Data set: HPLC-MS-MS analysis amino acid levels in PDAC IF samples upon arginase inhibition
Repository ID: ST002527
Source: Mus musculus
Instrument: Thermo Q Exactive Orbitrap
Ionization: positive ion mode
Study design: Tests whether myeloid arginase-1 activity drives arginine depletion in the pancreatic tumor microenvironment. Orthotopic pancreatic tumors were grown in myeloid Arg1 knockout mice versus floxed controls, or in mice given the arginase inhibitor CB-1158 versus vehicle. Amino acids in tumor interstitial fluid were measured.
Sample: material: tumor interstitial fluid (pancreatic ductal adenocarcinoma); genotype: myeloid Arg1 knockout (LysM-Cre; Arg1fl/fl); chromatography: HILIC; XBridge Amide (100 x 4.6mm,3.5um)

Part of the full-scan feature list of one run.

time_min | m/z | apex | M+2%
8.54 | 162.087 | 3.8e5 | -
8.54 | 91.052 | 3.0e5 | -
8.54 | 432.170 | 2.7e5 | -
8.54 | 93.059 | 1.7e5 | -
8.54 | 231.170 | 1.7e5 | -
8.54 | 118.083 | 1.0e5 | -
8.56 | 298.175 | 5.0e5 | -
8.56 | 180.003 | 2.0e5 | -
8.56 | 271.071 | 1.9e5 | -
8.56 | 132.786 | 1.9e5 | -
8.56 | 131.372 | 1.8e5 | -
8.56 | 162.082 | 1.5e5 | -
8.59 | 255.065 | 2.5e5 | -
8.59 | 214.066 | 2.5e5 | -
8.59 | 90.086 | 1.5e5 | -
8.61 | 427.134 | 4.3e5 | -
8.61 | 356.077 | 3.1e5 | -
8.61 | 121.062 | 1.7e5 | -
8.61 | 217.129 | 1.5e5 | -
8.61 | 205.118 | 1.3e5 | -
8.61 | 115.063 | 8.2e4 | -
8.63 | 107.065 | 7.9e5 | -
8.63 | 257.960 | 5.9e5 | -
8.63 | 78.067 | 5.4e5 | -
8.63 | 277.084 | 4.3e5 | -
8.63 | 249.131 | 2.7e5 | -
8.63 | 249.155 | 2.1e5 | -
8.63 | 98.983 | 2.1e5 | -
8.63 | 361.209 | 1.9e5 | -
8.63 | 290.086 | 1.6e5 | -
8.63 | 158.117 | 1.5e5 | -
8.63 | 384.150 | 1.4e5 | -
8.66 | 326.107 | 9.7e5 | -
8.66 | 124.072 | 5.3e5 | -
8.66 | 198.123 | 4.8e5 | -
8.66 | 222.058 | 3.0e5 | -
8.66 | 394.173 | 2.8e5 | -
8.66 | 75.057 | 2.3e5 | -
8.66 | 191.102 | 2.3e5 | -
8.66 | 231.097 | 2.0e5 | -
8.66 | 71.072 | 1.9e5 | -
8.66 | 190.143 | 1.9e5 | -
8.66 | 127.080 | 1.5e5 | -
8.66 | 67.042 | 1.2e5 | -
8.66 | 71.071 | 1.0e5 | -
8.66 | 151.096 | 9.7e4 | -
8.68 | 124.999 | 9.8e5 | -
8.68 | 64.526 | 9.4e5 | -
8.68 | 262.128 | 4.2e5 | -
8.68 | 284.106 | 2.7e5 | -
8.68 | 403.194 | 2.5e5 | -
8.68 | 256.186 | 2.3e5 | -
8.68 | 207.998 | 2.1e5 | -
8.68 | 173.092 | 2.1e5 | -
8.68 | 217.154 | 1.6e5 | -
8.68 | 64.777 | 1.3e5 | -
8.68 | 419.314 | 1.2e5 | -
8.71 | 146.092 | 5.4e5 | -
8.73 | 258.156 | 8.5e5 | -
8.73 | 258.083 | 5.0e5 | -
8.73 | 130.044 | 4.2e5 | -
8.73 | 101.034 | 2.0e5 | -
8.73 | 89.055 | 1.9e5 | -
8.73 | 108.057 | 1.2e5 | -
8.73 | 96.044 | 8.8e4 | -
8.75 | 153.071 | 7.5e5 | -
8.75 | 129.066 | 7.2e5 | -
8.75 | 258.136 | 6.4e5 | -
8.75 | 336.087 | 6.1e5 | -
8.75 | 131.034 | 5.4e5 | -
8.75 | 258.079 | 5.4e5 | -
8.75 | 172.079 | 3.9e5 | -
8.75 | 258.065 | 3.4e5 | -
8.75 | 486.220 | 2.6e5 | -
8.75 | 192.024 | 2.1e5 | -
8.75 | 147.096 | 2.0e5 | -
8.75 | 160.107 | 1.7e5 | -
8.75 | 172.060 | 1.6e5 | -
8.75 | 119.058 | 1.6e5 | -
8.75 | 177.090 | 1.6e5 | -
8.75 | 227.033 | 1.4e5 | -
8.75 | 427.144 | 1.3e5 | -
8.75 | 236.992 | 1.1e5 | -
8.75 | 130.031 | 1.0e5 | -
8.75 | 166.061 | 9.7e4 | -
8.75 | 172.152 | 7.3e4 | -
8.78 | 473.165 | 7.8e5 | -
8.78 | 117.066 | 6.4e5 | -
8.78 | 189.123 | 3.9e5 | -
8.78 | 131.047 | 3.2e5 | -
8.78 | 362.083 | 2.6e5 | -
8.78 | 163.132 | 1.4e5 | -
8.78 | 171.112 | 1.0e5 | -
8.80 | 224.125 | 1.4e5 | -
8.80 | 274.068 | 1.4e5 | -
8.80 | 192.159 | 1.2e5 | -
8.82 | 86.096 | 7.7e5 | -
8.82 | 261.144 | 7.3e5 | -
8.82 | 213.123 | 5.8e5 | -
8.82 | 222.144 | 4.8e5 | -
8.82 | 205.129 | 4.8e5 | -
8.82 | 87.044 | 4.0e5 | -
8.82 | 86.060 | 3.9e5 | -
8.82 | 293.145 | 3.2e5 | -
8.82 | 174.148 | 2.8e5 | -
8.82 | 60.081 | 2.7e5 | -
8.82 | 152.141 | 2.2e5 | -
8.82 | 385.128 | 2.2e5 | -
8.82 | 193.154 | 1.7e5 | -
8.82 | 190.118 | 1.5e5 | -
8.82 | 376.341 | 1.0e5 | -
8.85 | 229.118 | 4.9e5 | -
8.85 | 88.076 | 2.7e5 | -
8.85 | 191.040 | 2.2e5 | -
8.85 | 453.100 | 1.8e5 | -
8.85 | 80.049 | 1.4e5 | -
8.85 | 370.051 | 1.2e5 | -
8.85 | 217.060 | 1.2e5 | -
8.85 | 89.107 | 1.2e5 | -
8.85 | 157.060 | 9.4e4 | -
8.85 | 422.069 | 7.8e4 | -
8.87 | 160.124 | 7.3e5 | -
8.87 | 144.065 | 5.9e5 | -
8.87 | 469.074 | 4.1e5 | -
8.87 | 129.104 | 2.2e5 | -
8.87 | 99.055 | 1.4e5 | -
8.87 | 276.191 | 1.3e5 | -
8.87 | 114.055 | 1.1e5 | -
8.87 | 167.089 | 1.0e5 | -
8.87 | 115.063 | 1.0e5 | -
8.90 | 118.079 | 7.1e5 | -
8.90 | 110.071 | 6.1e5 | -
8.90 | 207.014 | 6.0e5 | -
8.90 | 88.039 | 5.7e5 | -
8.90 | 116.034 | 4.1e5 | -
8.90 | 74.024 | 1.9e5 | -
8.90 | 167.021 | 1.9e5 | -
8.90 | 74.078 | 1.1e5 | -
8.90 | 84.081 | 9.7e4 | -
8.92 | 161.130 | 9.9e5 | -
8.92 | 203.223 | 9.5e5 | -
8.92 | 396.175 | 4.6e5 | -
8.92 | 193.982 | 4.5e5 | -
8.92 | 260.052 | 4.5e5 | -
8.92 | 276.000 | 3.9e5 | -
8.92 | 181.110 | 3.0e5 | -
8.92 | 215.222 | 2.3e5 | -
8.92 | 393.980 | 1.7e5 | -
8.92 | 139.086 | 1.4e5 | -
8.92 | 129.139 | 1.3e5 | -
8.92 | 145.097 | 1.1e5 | -
8.92 | 199.999 | 8.9e4 | -
8.94 | 114.031 | 1.0e6 | -
8.94 | 182.116 | 8.3e5 | -
8.94 | 156.072 | 8.3e5 | -
8.94 | 319.258 | 6.7e5 | -
8.94 | 214.967 | 5.1e5 | -
8.94 | 163.089 | 4.7e5 | -
8.94 | 462.967 | 2.7e5 | -
8.94 | 219.084 | 2.1e5 | -
8.94 | 403.099 | 2.0e5 | -
8.94 | 298.008 | 1.9e5 | -
8.94 | 390.068 | 1.5e5 | -
8.94 | 249.910 | 1.2e5 | -
8.94 | 434.130 | 1.0e5 | -
8.94 | 237.988 | 1.0e5 | -
8.94 | 205.042 | 9.5e4 | -
8.94 | 425.979 | 9.2e4 | -
8.94 | 98.060 | 8.4e4 | -
8.94 | 120.069 | 7.2e4 | -
8.97 | 136.062 | 8.1e5 | -
8.97 | 184.073 | 7.9e5 | -
8.97 | 117.084 | 6.4e5 | -
8.97 | 428.024 | 3.0e5 | -
8.97 | 165.987 | 2.4e5 | -
8.97 | 472.086 | 2.4e5 | -
8.97 | 87.055 | 2.4e5 | -
8.97 | 361.231 | 2.3e5 | -
8.97 | 192.998 | 1.7e5 | -
8.97 | 96.926 | 1.5e5 | -
8.97 | 169.995 | 1.3e5 | -
8.97 | 113.071 | 1.3e5 | -
8.97 | 441.055 | 1.2e5 | -
8.97 | 252.923 | 1.1e5 | -
8.97 | 134.111 | 8.9e4 | -
8.97 | 158.117 | 7.6e4 | -
8.99 | 241.057 | 6.4e5 | -
8.99 | 247.912 | 5.8e5 | -
8.99 | 223.972 | 5.3e5 | -
8.99 | 173.021 | 4.7e5 | -
8.99 | 320.964 | 4.6e5 | -
8.99 | 220.072 | 4.1e5 | -
8.99 | 205.082 | 3.9e5 | -
8.99 | 121.087 | 3.1e5 | -
8.99 | 389.951 | 3.1e5 | -
8.99 | 357.214 | 2.8e5 | -
8.99 | 437.143 | 2.8e5 | -
8.99 | 138.113 | 2.5e5 | -
8.99 | 153.949 | 2.2e5 | -
8.99 | 200.068 | 1.8e5 | -
8.99 | 427.040 | 1.8e5 | -
8.99 | 261.928 | 1.7e5 | -
8.99 | 418.941 | 1.7e5 | -
8.99 | 205.119 | 1.2e5 | -
8.99 | 307.933 | 1.2e5 | -
8.99 | 188.911 | 1.1e5 | -
8.99 | 231.938 | 9.7e4 | -
8.99 | 63.048 | 7.9e4 | -
9.02 | 203.043 | 9.3e5 | -
9.02 | 394.042 | 8.5e5 | 21
9.02 | 423.981 | 6.4e5 | -
9.02 | 256.028 | 3.8e5 | -
9.02 | 187.966 | 3.7e5 | -
9.02 | 475.099 | 3.1e5 | -
9.02 | 177.088 | 2.6e5 | -
9.02 | 345.889 | 2.4e5 | -
9.02 | 281.936 | 2.1e5 | -
9.02 | 339.034 | 2.0e5 | -
9.02 | 195.977 | 1.9e5 | -
9.02 | 294.987 | 1.7e5 | -
9.02 | 257.932 | 1.5e5 | -
9.02 | 330.963 | 1.4e5 | -
9.02 | 282.050 | 1.4e5 | -
9.02 | 243.037 | 1.3e5 | -
9.02 | 356.987 | 1.2e5 | -
9.02 | 225.970 | 1.2e5 | -
9.02 | 232.992 | 1.0e5 | -
9.02 | 200.987 | 8.9e4 | -
9.02 | 134.058 | 8.2e4 | -
9.02 | 80.948 | 8.2e4 | -
9.02 | 215.056 | 7.1e4 | -
9.04 | 283.945 | 4.8e5 | -
9.04 | 381.922 | 3.0e5 | -
9.04 | 136.880 | 2.1e5 | -
9.04 | 400.029 | 2.0e5 | -
9.04 | 233.987 | 1.7e5 | -
9.04 | 429.044 | 1.5e5 | -
9.04 | 219.917 | 1.4e5 | -
9.04 | 308.947 | 1.4e5 | -
9.04 | 169.974 | 1.1e5 | -
9.04 | 278.862 | 9.3e4 | -
9.04 | 200.011 | 6.8e4 | -
9.06 | 306.949 | 5.7e5 | -
9.06 | 115.086 | 3.4e5 | -
9.06 | 181.130 | 2.1e5 | -
9.06 | 258.028 | 1.9e5 | -
9.06 | 379.913 | 1.7e5 | -
9.06 | 477.889 | 1.0e5 | -
9.09 | 74.078 | 6.5e5 | -
9.09 | 377.915 | 5.1e5 | -
9.09 | 357.005 | 4.5e5 | -
9.09 | 80.993 | 4.0e5 | -
9.09 | 349.991 | 3.6e5 | -
9.09 | 152.022 | 3.4e5 | -
9.09 | 454.982 | 3.4e5 | -
9.09 | 329.965 | 3.3e5 | -
9.09 | 250.930 | 3.2e5 | -
9.09 | 475.891 | 2.9e5 | -
9.09 | 249.928 | 2.8e5 | -
9.09 | 404.925 | 2.5e5 | -
9.09 | 492.019 | 2.5e5 | -
9.09 | 447.968 | 2.0e5 | -
9.09 | 245.114 | 1.9e5 | -
9.09 | 461.937 | 1.8e5 | -
9.09 | 242.997 | 1.4e5 | -
9.09 | 154.955 | 1.2e5 | -
9.09 | 479.898 | 1.1e5 | -
9.09 | 316.817 | 9.6e4 | -
9.09 | 280.993 | 9.4e4 | -
9.09 | 362.014 | 8.9e4 | -
9.09 | 443.865 | 8.7e4 | -
9.09 | 432.849 | 8.0e4 | -
9.11 | 381.078 | 1.0e6 | -
9.11 | 264.927 | 8.5e5 | -
9.11 | 284.872 | 7.3e5 | -
9.11 | 416.855 | 6.6e5 | -
9.11 | 360.149 | 5.6e5 | -
9.11 | 96.928 | 4.6e5 | -
9.11 | 210.940 | 4.5e5 | -
9.11 | 210.872 | 4.1e5 | -
9.11 | 338.976 | 3.1e5 | -
9.11 | 382.849 | 2.7e5 | -
9.11 | 138.919 | 2.7e5 | -
9.11 | 347.904 | 2.5e5 | -
9.11 | 77.926 | 2.5e5 | -
9.11 | 237.978 | 2.4e5 | -
9.11 | 482.842 | 2.0e5 | -
9.11 | 286.871 | 1.9e5 | -
9.11 | 167.965 | 1.9e5 | -
9.11 | 336.871 | 1.8e5 | -
9.11 | 205.961 | 1.7e5 | -
9.11 | 98.000 | 1.7e5 | -
9.11 | 196.952 | 1.6e5 | -
9.11 | 436.953 | 1.5e5 | -
9.11 | 139.914 | 1.4e5 | -
9.11 | 215.031 | 1.4e5 | -
9.11 | 235.048 | 1.4e5 | -
9.11 | 490.883 | 1.4e5 | -
9.11 | 361.919 | 1.3e5 | -
9.11 | 354.004 | 1.2e5 | -
9.11 | 386.863 | 1.2e5 | -
9.11 | 180.966 | 1.2e5 | -
9.11 | 180.871 | 1.1e5 | -
9.11 | 197.996 | 1.0e5 | -
9.11 | 394.904 | 1.0e5 | -
9.11 | 351.989 | 8.4e4 | -
9.11 | 246.004 | 8.1e4 | -
9.11 | 331.963 | 7.8e4 | -
9.13 | 372.828 | 8.5e5 | -
9.13 | 362.904 | 5.8e5 | -
9.13 | 406.826 | 5.0e5 | -
9.13 | 222.899 | 4.5e5 | -
9.13 | 384.864 | 4.3e5 | -
9.13 | 294.929 | 4.3e5 | -
9.13 | 292.882 | 3.7e5 | -
9.13 | 419.034 | 3.5e5 | -
9.13 | 208.013 | 3.3e5 | -
9.13 | 392.906 | 3.2e5 | -
9.13 | 374.826 | 2.6e5 | -
9.13 | 212.870 | 2.5e5 | -
9.13 | 263.943 | 2.1e5 | -
9.13 | 432.851 | 1.9e5 | -
9.13 | 427.941 | 1.7e5 | -
9.13 | 266.925 | 1.7e5 | -
9.13 | 480.826 | 1.5e5 | -
9.13 | 312.844 | 1.5e5 | -
9.13 | 470.805 | 1.4e5 | -
9.13 | 134.081 | 1.1e5 | -
9.13 | 136.196 | 1.0e5 | -
9.13 | 324.058 | 8.7e4 | -
9.13 | 322.874 | 8.1e4 | -
9.13 | 138.998 | 6.3e4 | -
9.16 | 434.866 | 8.6e5 | -
9.16 | 310.847 | 6.8e5 | -
9.16 | 306.938 | 4.6e5 | -
9.16 | 408.823 | 2.9e5 | -
9.16 | 344.893 | 2.8e5 | -
9.16 | 288.886 | 2.5e5 | -
9.16 | 212.852 | 2.5e5 | -
9.16 | 418.853 | 2.2e5 | -
9.16 | 364.902 | 1.9e5 | -
9.16 | 298.992 | 1.7e5 | -
9.16 | 438.910 | 1.5e5 | -
9.16 | 83.222 | 1.4e5 | -
9.16 | 164.935 | 1.0e5 | -
9.16 | 249.998 | 1.0e5 | -
9.16 | 84.081 | 9.5e4 | -
9.16 | 189.978 | 8.5e4 | -
9.16 | 110.060 | 7.5e4 | -
9.18 | 196.961 | 7.1e5 | -
9.18 | 334.874 | 5.6e5 | -
9.18 | 136.947 | 5.5e5 | -
9.18 | 124.923 | 3.6e5 | -
9.18 | 193.998 | 3.5e5 | -
9.18 | 191.982 | 3.3e5 | -
9.18 | 400.954 | 2.8e5 | -
9.18 | 138.932 | 2.8e5 | -
9.18 | 236.902 | 1.9e5 | -
9.18 | 192.906 | 1.2e5 | -
9.18 | 437.011 | 1.0e5 | -
9.18 | 198.959 | 8.9e4 | -
9.18 | 263.964 | 8.9e4 | -
9.21 | 136.932 | 4.3e5 | -
9.21 | 136.959 | 3.6e5 | -
9.21 | 136.922 | 3.6e5 | -
9.21 | 325.042 | 2.8e5 | -
9.21 | 116.891 | 2.5e5 | -
9.21 | 136.930 | 2.2e5 | -
9.21 | 182.888 | 2.0e5 | -
9.21 | 460.881 | 1.6e5 | -
9.21 | 454.832 | 1.6e5 | -
9.21 | 212.043 | 1.5e5 | -
9.21 | 362.998 | 1.5e5 | -
9.21 | 184.886 | 1.3e5 | -
9.21 | 234.876 | 1.2e5 | -
9.21 | 280.865 | 1.1e5 | -
9.21 | 80.987 | 1.1e5 | -
9.21 | 490.827 | 9.3e4 | -
9.21 | 442.870 | 9.0e4 | -
9.21 | 489.113 | 9.0e4 | -
9.21 | 121.016 | 8.2e4 | -
9.23 | 400.881 | 4.9e5 | -
9.23 | 463.082 | 4.7e5 | -
9.23 | 418.892 | 4.6e5 | -
9.23 | 356.855 | 4.3e5 | -
9.23 | 270.914 | 3.1e5 | -
9.23 | 390.852 | 2.4e5 | -
9.23 | 318.898 | 2.2e5 | -
9.23 | 488.829 | 2.1e5 | -
9.23 | 276.908 | 2.1e5 | -
9.23 | 212.842 | 1.9e5 | -
9.23 | 268.899 | 1.8e5 | -
9.23 | 392.849 | 1.6e5 | -
9.23 | 402.879 | 1.5e5 | -
9.23 | 358.853 | 1.4e5 | -
9.23 | 323.002 | 1.2e5 | -
9.23 | 174.886 | 1.1e5 | -
9.23 | 121.916 | 1.0e5 | -
9.25 | 204.927 | 8.2e5 | -
9.25 | 292.875 | 7.0e5 | -
